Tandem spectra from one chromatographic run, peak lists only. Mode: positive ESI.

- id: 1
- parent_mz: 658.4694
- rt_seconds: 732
# mz,Abund
117.0946,62
366.2332,59
395.2497,56
453.2969,67
475.3060,55
497.3250,63
651.4274,80
655.9380,71
656.1926,95
656.4427,100

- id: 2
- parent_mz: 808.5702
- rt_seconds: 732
# mz,Abund
99.0839,67
117.0944,100
409.2688,69
438.2881,72
446.2871,76
475.3057,93
504.3291,92
533.3503,76
562.3736,85
759.8521,69

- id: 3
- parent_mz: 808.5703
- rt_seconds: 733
# mz,Abund
99.0847,100
117.0949,96
175.1361,72
233.1751,64
409.2685,71
447.2929,58
467.3078,58
496.3357,60
504.3313,61
737.5052,71

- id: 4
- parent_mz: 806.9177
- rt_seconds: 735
# mz,Abund
99.0845,59
115.0775,40
117.0942,100
157.1264,33
175.1365,49
226.9538,37
233.1776,40
447.2913,34
496.3374,32
737.4955,33

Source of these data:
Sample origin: Mus musculus
Mass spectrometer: impact
Latitude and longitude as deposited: 32.84 N, 117.26 W
Health: Chagas disease (infected)
Time: day 10 post-infection
Material: feces
Treatment: Trypanosoma cruzi infection (CL+Luc)
Extract: 50% methanol
Infection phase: post
Method: LC-MS C18 positive ESI, maXis Impact
Accession: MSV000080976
